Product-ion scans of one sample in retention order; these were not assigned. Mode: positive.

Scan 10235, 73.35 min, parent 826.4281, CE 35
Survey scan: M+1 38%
1. 414.362:54
2. 483.356:117
3. 499.498:45
4. 500.427:132
5. 501.422:323
6. 502.465:131
7. 566.485:77
8. 567.613:44
9. 568.531:124
10. 569.480:44
11. 584.459:51
12. 612.496:430
13. 613.514:157
14. 630.457:167
15. 631.413:68
16. 648.491:215
17. 649.469:83
18. 687.491:95
19. 715.450:107
20. 744.567:46
21. 746.563:153
22. 747.571:69
23. 751.548:69
24. 772.638:75
25. 790.486:757
26. 791.517:309
27. 808.520:1000
28. 809.560:469

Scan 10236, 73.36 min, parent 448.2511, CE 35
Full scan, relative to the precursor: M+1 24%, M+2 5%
1. 249.162:40
2. 256.083:350
3. 296.152:40
4. 303.185:27
5. 303.991:22
6. 316.376:57
7. 342.988:23
8. 359.262:1000
9. 385.211:30
10. 402.335:22
11. 413.130:36
12. 430.227:77
13. 431.403:25

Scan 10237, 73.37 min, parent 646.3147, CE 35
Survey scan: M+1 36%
1. 206.065:46
2. 207.942:48
3. 210.095:93
4. 218.092:24
5. 222.037:62
6. 274.106:71
7. 275.295:33
8. 309.207:417
9. 313.181:244
10. 321.172:58
11. 325.129:58
12. 349.103:22
13. 362.244:42
14. 370.319:182
15. 371.262:186
16. 394.036:34
17. 396.414:133
18. 397.414:35
19. 398.370:66
20. 414.293:273
21. 471.139:40
22. 499.236:736
23. 517.240:1000
24. 571.359:147
25. 587.037:25
26. 600.241:31
27. 628.496:80
28. 637.339:22

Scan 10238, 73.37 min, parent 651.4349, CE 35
1. 271.063:301
2. 425.320:58
3. 519.128:227
4. 524.414:42
5. 601.404:251
6. 619.290:67
7. 633.391:1000

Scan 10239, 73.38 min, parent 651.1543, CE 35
1. 271.068:463
2. 425.281:94
3. 433.112:23
4. 519.154:317
5. 524.496:84
6. 565.188:32
7. 601.384:286
8. 619.322:70
9. 632.797:111
10. 633.428:1000

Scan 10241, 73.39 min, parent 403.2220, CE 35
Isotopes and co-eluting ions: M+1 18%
1. 129.988:39
2. 165.111:52
3. 191.190:30
4. 193.168:30
5. 196.114:23
6. 209.253:22
7. 211.066:434
8. 231.155:33
9. 232.094:38
10. 233.154:25
11. 234.178:134
12. 246.302:23
13. 257.277:26
14. 274.235:279
15. 276.253:27
16. 282.252:30
17. 292.191:25
18. 340.381:57
19. 342.335:60
20. 357.305:113
21. 358.309:88
22. 359.380:28
23. 367.319:56
24. 368.314:241
25. 375.398:293
26. 385.333:201
27. 386.280:1000

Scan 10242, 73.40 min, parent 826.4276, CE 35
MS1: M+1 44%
1. 414.412:48
2. 483.421:96
3. 499.512:44
4. 500.507:102
5. 501.454:299
6. 502.484:115
7. 566.504:64
8. 568.494:110
9. 569.548:52
10. 584.433:54
11. 612.458:362
12. 613.573:156
13. 630.516:137
14. 631.454:42
15. 648.380:205
16. 649.388:77
17. 687.493:77
18. 688.524:40
19. 715.457:87
20. 744.612:40
21. 746.600:120
22. 747.526:76
23. 751.465:50
24. 772.506:70
25. 790.489:638
26. 791.520:252
27. 808.533:1000
28. 809.624:414

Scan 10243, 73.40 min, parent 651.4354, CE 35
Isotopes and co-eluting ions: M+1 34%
1. 271.173:244
2. 425.367:70
3. 519.177:122
4. 601.463:262
5. 619.377:64
6. 633.426:1000

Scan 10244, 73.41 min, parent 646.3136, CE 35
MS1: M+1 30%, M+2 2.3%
1. 192.006:37
2. 210.068:125
3. 222.119:48
4. 274.207:40
5. 309.153:548
6. 313.169:336
7. 321.083:32
8. 337.229:35
9. 347.336:33
10. 363.161:28
11. 368.324:26
12. 370.290:194
13. 371.335:208
14. 375.209:37
15. 394.134:27
16. 396.297:236
17. 397.195:37
18. 398.457:97
19. 403.289:34
20. 414.276:291
21. 430.322:25
22. 431.342:40
23. 499.331:860
24. 517.263:1000
25. 571.545:106
26. 579.285:25
27. 600.152:26
28. 628.350:131

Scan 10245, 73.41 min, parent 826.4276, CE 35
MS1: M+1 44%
1. 484.484:61
2. 500.482:73
3. 501.453:171
4. 502.430:207
5. 503.490:68
6. 567.536:62
7. 568.550:65
8. 569.527:88
9. 585.561:51
10. 612.521:96
11. 613.539:297
12. 614.538:56
13. 630.558:49
14. 631.494:116
15. 648.269:37
16. 649.445:191
17. 650.394:40
18. 688.526:72
19. 716.496:57
20. 745.523:37
21. 747.515:125
22. 748.610:35
23. 752.404:58
24. 773.524:62
25. 791.498:586
26. 792.567:209
27. 809.503:1000
28. 810.596:331

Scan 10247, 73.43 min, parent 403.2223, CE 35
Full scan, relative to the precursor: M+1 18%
1. 129.985:39
2. 165.110:55
3. 191.074:39
4. 193.065:35
5. 196.120:28
6. 209.253:30
7. 211.062:443
8. 231.277:31
9. 232.178:30
10. 233.181:28
11. 234.073:122
12. 246.204:24
13. 257.238:25
14. 274.219:306
15. 276.204:38
16. 282.332:27
17. 292.223:22
18. 340.205:69
19. 342.378:61
20. 357.334:109
21. 358.323:84
22. 359.408:28
23. 367.451:78
24. 368.279:217
25. 375.305:291
26. 385.425:287
27. 386.286:1000

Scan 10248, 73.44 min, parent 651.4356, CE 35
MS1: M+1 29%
1. 271.159:166
2. 425.266:72
3. 519.222:118
4. 601.453:232
5. 619.409:66
6. 633.403:1000

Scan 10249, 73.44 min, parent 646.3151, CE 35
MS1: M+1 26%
1. 208.017:38
2. 210.035:115
3. 218.038:34
4. 221.041:30
5. 274.282:24
6. 309.163:366
7. 313.207:239
8. 321.081:62
9. 325.172:35
10. 327.170:39
11. 339.320:46
12. 347.267:42
13. 358.233:24
14. 370.257:113
15. 371.261:245
16. 387.214:28
17. 396.385:150
18. 397.283:30
19. 398.403:66
20. 414.297:260
21. 429.701:27
22. 431.280:26
23. 443.223:34
24. 471.472:38
25. 499.217:729
26. 517.189:1000
27. 571.467:174
28. 628.548:57

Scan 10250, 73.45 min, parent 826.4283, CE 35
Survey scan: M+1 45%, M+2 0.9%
1. 484.401:68
2. 500.487:62
3. 501.461:154
4. 502.437:208
5. 503.503:67
6. 520.515:39
7. 567.592:68
8. 568.740:65
9. 569.541:79
10. 612.504:80
11. 613.468:320
12. 614.608:70
13. 631.433:129
14. 648.561:51
15. 649.461:160
16. 688.497:64
17. 689.619:39
18. 716.412:70
19. 734.432:42
20. 745.612:39
21. 747.577:118
22. 748.656:48
23. 752.510:59
24. 773.468:66
25. 791.458:615
26. 792.468:191
27. 809.500:1000
28. 810.529:361

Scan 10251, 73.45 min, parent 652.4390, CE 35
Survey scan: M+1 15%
1. 271.120:54
2. 272.217:40
3. 425.276:74
4. 426.409:38
5. 520.260:54
6. 601.404:195
7. 602.502:182
8. 619.343:66
9. 620.349:33
10. 633.407:1000
11. 634.434:743

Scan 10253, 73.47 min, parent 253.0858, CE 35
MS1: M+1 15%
1. 102.994:24
2. 129.016:96
3. 150.932:1000
4. 152.034:21
5. 167.146:30
6. 169.112:27
7. 179.111:42
8. 182.079:24
9. 185.051:41
10. 197.123:39
11. 225.125:90
12. 238.152:229

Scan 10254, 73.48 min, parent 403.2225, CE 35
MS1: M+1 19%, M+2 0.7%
1. 130.031:38
2. 165.010:46
3. 191.172:39
4. 193.182:31
5. 196.067:22
6. 209.259:21
7. 211.110:406
8. 231.162:26
9. 232.065:31
10. 234.181:107
11. 274.202:293
12. 276.288:25
13. 282.213:23
14. 292.187:22
15. 340.337:59
16. 341.372:22
17. 342.298:49
18. 357.298:116
19. 358.277:88
20. 359.393:29
21. 367.264:65
22. 368.287:218
23. 375.271:279
24. 385.246:198
25. 386.237:1000

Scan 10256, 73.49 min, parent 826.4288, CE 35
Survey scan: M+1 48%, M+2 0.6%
1. 415.412:38
2. 484.553:80
3. 500.408:69
4. 501.518:173
5. 502.484:174
6. 503.534:65
7. 567.587:48
8. 568.589:39
9. 569.622:105
10. 612.674:127
11. 613.519:298
12. 614.543:62
13. 631.561:136
14. 648.420:51
15. 649.455:184
16. 671.549:37
17. 688.501:66
18. 716.442:81
19. 745.613:42
20. 747.411:119
21. 748.644:52
22. 752.632:58
23. 773.483:73
24. 774.554:43
25. 791.521:697
26. 792.525:173
27. 809.509:1000
28. 810.565:340

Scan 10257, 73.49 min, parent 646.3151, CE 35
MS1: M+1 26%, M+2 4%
1. 206.184:83
2. 208.187:82
3. 210.131:142
4. 222.267:58
5. 309.206:569
6. 310.190:351
7. 313.178:330
8. 314.217:142
9. 321.179:146
10. 328.119:66
11. 347.319:58
12. 370.315:195
13. 371.363:335
14. 372.338:129
15. 396.431:270
16. 397.349:215
17. 398.434:78
18. 414.336:263
19. 415.375:207
20. 499.230:785
21. 500.249:764
22. 501.281:75
23. 517.292:1000
24. 518.395:906
25. 571.388:72
26. 572.447:136
27. 628.664:88
28. 629.530:93

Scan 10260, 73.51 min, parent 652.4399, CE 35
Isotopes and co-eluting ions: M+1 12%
1. 271.206:53
2. 272.131:42
3. 425.278:64
4. 426.315:44
5. 520.192:48
6. 601.404:181
7. 602.405:190
8. 619.333:61
9. 620.372:46
10. 633.382:1000
11. 634.407:820

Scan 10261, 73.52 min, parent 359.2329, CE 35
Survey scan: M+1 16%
1. 189.162:21
2. 193.140:64
3. 205.115:184
4. 261.163:26
5. 272.302:135
6. 276.286:35
7. 282.206:47
8. 300.200:706
9. 314.261:26
10. 317.289:28
11. 324.265:96
12. 342.271:1000

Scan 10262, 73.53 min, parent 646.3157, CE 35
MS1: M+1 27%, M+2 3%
1. 209.157:63
2. 210.095:197
3. 221.109:60
4. 246.156:61
5. 275.003:137
6. 309.189:578
7. 310.199:230
8. 313.174:398
9. 314.057:109
10. 325.217:55
11. 326.096:72
12. 340.414:66
13. 370.265:119
14. 371.354:287
15. 372.221:146
16. 396.341:213
17. 399.482:86
18. 414.330:295
19. 415.354:344
20. 431.249:56
21. 472.273:59
22. 499.237:588
23. 500.312:863
24. 517.291:924
25. 518.386:1000
26. 571.724:75
27. 572.507:89
28. 629.452:151

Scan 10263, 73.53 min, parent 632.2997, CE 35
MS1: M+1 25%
1. 204.019:59
2. 246.140:22
3. 293.112:21
4. 295.147:550
5. 300.071:26
6. 307.031:52
7. 314.337:37
8. 326.196:38
9. 347.257:22
10. 348.242:41
11. 349.207:58
12. 356.343:211
13. 357.351:33
14. 382.389:523
15. 384.208:64
16. 400.204:107
17. 417.344:52
18. 428.819:22
19. 429.501:26
20. 485.284:1000
21. 503.130:67
22. 557.487:153
23. 573.869:21
24. 613.977:34

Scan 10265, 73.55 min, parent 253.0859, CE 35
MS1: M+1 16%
1. 103.040:26
2. 128.950:93
3. 150.966:1000
4. 152.074:21
5. 167.133:32
6. 179.140:32
7. 197.152:64
8. 225.043:96
9. 238.138:170
10. 251.161:29

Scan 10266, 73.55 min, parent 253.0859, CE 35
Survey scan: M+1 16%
1. 129.060:93
2. 151.087:1000
3. 225.243:104
4. 238.196:193

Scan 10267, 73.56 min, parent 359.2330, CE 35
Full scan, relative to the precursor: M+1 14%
1. 187.987:20
2. 193.144:78
3. 205.065:148
4. 261.265:23
5. 272.278:100
6. 276.229:21
7. 282.299:24
8. 300.264:554
9. 317.289:24
10. 324.359:67
11. 341.214:286
12. 342.231:1000

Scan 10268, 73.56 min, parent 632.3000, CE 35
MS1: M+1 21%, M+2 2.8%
1. 192.150:22
2. 203.965:43
3. 288.221:21
4. 293.249:27
5. 295.174:574
6. 307.200:50
7. 323.256:21
8. 333.316:20
9. 348.239:38
10. 349.221:62
11. 356.336:245
12. 375.398:46
13. 382.369:650
14. 383.355:35
15. 384.277:72
16. 400.135:141
17. 402.899:27
18. 415.492:22
19. 416.303:35
20. 417.245:62
21. 429.399:44
22. 485.247:1000
23. 503.189:56
24. 557.387:131
25. 614.537:57

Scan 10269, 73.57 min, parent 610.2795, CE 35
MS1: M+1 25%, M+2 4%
1. 271.132:25
2. 449.389:23
3. 517.233:25
4. 535.364:163
5. 540.433:46
6. 580.387:115
7. 582.498:32
8. 592.362:1000

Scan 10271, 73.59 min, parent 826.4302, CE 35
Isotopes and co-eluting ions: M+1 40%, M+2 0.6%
1. 414.477:58
2. 474.453:29
3. 483.462:90
4. 498.593:26
5. 499.327:33
6. 500.432:95
7. 501.506:260
8. 502.554:31
9. 519.490:26
10. 566.510:85
11. 568.564:155
12. 584.494:63
13. 602.213:25
14. 612.491:399
15. 630.580:132
16. 648.520:176
17. 686.986:49
18. 687.614:54
19. 715.578:84
20. 733.436:51
21. 744.508:31
22. 746.616:120
23. 751.459:69
24. 769.621:26
25. 772.590:106
26. 790.449:641
27. 807.932:160
28. 808.621:1000

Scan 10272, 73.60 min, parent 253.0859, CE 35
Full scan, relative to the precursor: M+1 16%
1. 129.073:97
2. 151.046:1000
3. 152.016:59
4. 197.098:57
5. 225.204:95
6. 238.172:189

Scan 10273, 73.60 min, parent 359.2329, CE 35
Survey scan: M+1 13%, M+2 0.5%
1. 193.091:73
2. 205.040:139
3. 261.154:31
4. 272.209:125
5. 276.241:34
6. 282.193:30
7. 300.213:599
8. 314.343:26
9. 324.341:82
10. 341.220:276
11. 342.203:1000

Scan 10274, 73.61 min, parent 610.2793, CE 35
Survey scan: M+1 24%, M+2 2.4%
1. 271.205:29
2. 449.307:47
3. 507.429:20
4. 535.370:170
5. 540.358:66
6. 580.382:122
7. 582.382:37
8. 592.356:1000

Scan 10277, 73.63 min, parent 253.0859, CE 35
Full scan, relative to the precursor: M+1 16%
1. 129.076:104
2. 151.021:1000
3. 152.079:46
4. 197.149:48
5. 225.203:87
6. 238.157:174

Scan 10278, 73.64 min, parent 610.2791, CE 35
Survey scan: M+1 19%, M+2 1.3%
1. 271.216:22
2. 449.352:42
3. 517.387:21
4. 535.363:161
5. 540.373:69
6. 580.351:103
7. 582.330:34
8. 592.355:1000

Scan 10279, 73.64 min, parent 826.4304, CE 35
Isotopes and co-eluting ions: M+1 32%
1. 414.376:41
2. 474.412:25
3. 483.450:114
4. 499.563:42
5. 500.546:116
6. 501.528:285
7. 502.516:50
8. 566.489:84
9. 567.463:36
10. 568.452:141
11. 584.441:60
12. 594.520:28
13. 612.570:366
14. 630.596:161
15. 648.392:206
16. 686.698:35
17. 687.544:136
18. 705.418:34
19. 715.454:63
20. 733.445:46
21. 744.504:39
22. 746.516:129
23. 751.553:45
24. 764.591:29
25. 772.496:77
26. 790.533:699
27. 808.015:285
28. 808.661:1000

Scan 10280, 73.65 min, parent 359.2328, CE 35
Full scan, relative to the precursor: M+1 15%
1. 172.118:29
2. 174.104:30
3. 187.930:56
4. 189.156:31
5. 191.104:51
6. 193.027:60
7. 194.130:59
8. 205.124:154
9. 206.120:106
10. 259.126:38
11. 261.130:32
12. 272.222:219
13. 273.340:130
14. 276.241:65
15. 277.186:25
16. 280.242:47
17. 282.348:45
18. 297.174:27
19. 300.203:884
20. 301.301:566
21. 314.275:48
22. 315.358:42
23. 318.324:31
24. 324.298:126
25. 325.323:79
26. 341.411:361
27. 342.296:1000
28. 343.246:996

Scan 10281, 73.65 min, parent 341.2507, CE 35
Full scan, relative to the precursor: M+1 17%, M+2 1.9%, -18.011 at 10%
1. 109.031:25
2. 121.033:35
3. 135.042:46
4. 147.037:24
5. 149.099:29
6. 247.157:57
7. 305.287:28
8. 323.264:1000

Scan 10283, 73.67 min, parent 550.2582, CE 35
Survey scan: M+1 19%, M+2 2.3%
1. 327.227:47
2. 403.263:1000
3. 421.164:115
4. 475.224:94
5. 532.354:31

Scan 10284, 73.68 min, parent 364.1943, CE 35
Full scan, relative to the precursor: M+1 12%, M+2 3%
1. 121.940:1000
2. 243.212:367
3. 275.171:199
4. 345.239:50
5. 346.267:118
6. 355.302:28

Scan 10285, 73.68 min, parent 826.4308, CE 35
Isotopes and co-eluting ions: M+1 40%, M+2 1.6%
1. 482.823:27
2. 483.467:47
3. 488.453:29
4. 499.546:67
5. 500.490:107
6. 501.585:201
7. 502.567:38
8. 566.639:43
9. 568.539:81
10. 584.434:28
11. 586.566:42
12. 604.477:28
13. 612.512:392
14. 630.488:176
15. 647.955:26
16. 648.568:196
17. 669.344:32
18. 687.596:65
19. 705.668:25
20. 715.411:62
21. 733.474:37
22. 746.486:162
23. 751.453:41
24. 772.652:88
25. 790.513:683
26. 791.809:48
27. 807.880:176
28. 808.524:1000

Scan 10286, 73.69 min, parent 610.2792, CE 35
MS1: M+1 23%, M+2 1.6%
1. 271.069:30
2. 449.371:47
3. 535.317:94
4. 536.288:184
5. 540.283:48
6. 541.357:59
7. 580.435:67
8. 581.530:122
9. 583.357:38
10. 592.379:526
11. 593.371:1000

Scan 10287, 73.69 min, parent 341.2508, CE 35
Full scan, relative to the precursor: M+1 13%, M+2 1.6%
1. 121.070:29
2. 135.113:30
3. 147.026:21
4. 149.055:23
5. 160.997:25
6. 247.310:44
7. 305.260:24
8. 323.285:1000

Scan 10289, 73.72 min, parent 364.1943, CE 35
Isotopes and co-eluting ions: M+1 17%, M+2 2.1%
1. 121.948:1000
2. 243.111:329
3. 275.179:216
4. 345.326:25
5. 346.261:98

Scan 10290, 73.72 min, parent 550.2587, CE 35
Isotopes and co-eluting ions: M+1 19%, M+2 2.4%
1. 327.305:32
2. 403.286:1000
3. 421.148:116
4. 475.293:109
5. 532.452:25

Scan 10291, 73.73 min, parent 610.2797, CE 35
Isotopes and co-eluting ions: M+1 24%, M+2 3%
1. 271.053:37
2. 432.320:24
3. 449.367:53
4. 450.342:34
5. 518.370:22
6. 535.338:147
7. 536.307:124
8. 540.331:51
9. 541.409:74
10. 580.430:100
11. 581.429:118
12. 592.358:624
13. 593.375:1000

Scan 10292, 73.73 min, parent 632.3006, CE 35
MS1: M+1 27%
1. 204.070:60
2. 295.089:635
3. 296.146:227
4. 307.167:85
5. 321.211:27
6. 335.412:25
7. 348.215:58
8. 349.296:71
9. 350.243:29
10. 356.297:262
11. 357.347:144
12. 382.321:540
13. 383.392:404
14. 384.365:108
15. 385.327:57
16. 400.356:107
17. 401.271:64
18. 417.282:60
19. 418.315:26
20. 429.210:38
21. 485.208:1000
22. 486.336:638
23. 503.239:55
24. 504.342:39
25. 557.428:94
26. 558.415:50
27. 614.813:35
28. 615.554:75

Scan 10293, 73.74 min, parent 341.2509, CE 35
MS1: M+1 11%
1. 135.113:38
2. 247.203:30
3. 305.303:27
4. 323.273:1000

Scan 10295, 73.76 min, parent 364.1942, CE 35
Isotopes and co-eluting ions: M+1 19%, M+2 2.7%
1. 121.882:1000
2. 243.118:336
3. 275.116:231
4. 345.241:25
5. 346.243:86
6. 346.929:24

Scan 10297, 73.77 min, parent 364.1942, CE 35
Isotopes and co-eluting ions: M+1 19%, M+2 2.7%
1. 121.905:1000
2. 122.943:193
3. 243.183:150
4. 244.217:260
5. 275.153:130
6. 276.247:165
7. 347.284:111

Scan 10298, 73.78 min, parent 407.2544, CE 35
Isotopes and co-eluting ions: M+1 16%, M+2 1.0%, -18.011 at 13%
1. 288.317:21
2. 320.292:1000
3. 331.358:132
4. 345.373:121
5. 347.248:21
6. 363.331:132
7. 371.443:27
8. 372.380:32
9. 375.372:88
10. 389.259:802
11. 390.397:93

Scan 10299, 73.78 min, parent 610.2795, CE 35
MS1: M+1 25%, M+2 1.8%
1. 271.063:42
2. 431.260:22
3. 432.377:23
4. 449.452:43
5. 450.266:35
6. 535.275:157
7. 536.337:160
8. 540.269:52
9. 541.360:52
10. 575.384:22
11. 580.424:91
12. 581.392:79
13. 583.469:21
14. 592.402:721
15. 593.418:1000

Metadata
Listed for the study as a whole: Petroselinum crispum, blank sample
MS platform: LTQ-FT (Thermo Fisher Scientific)
Run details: organism: Petroselinum crispum; cultivar: Paramount; treatment: cultivation shelf grown; tissue: root
Title: LC-MS analysis of parsley
Accession: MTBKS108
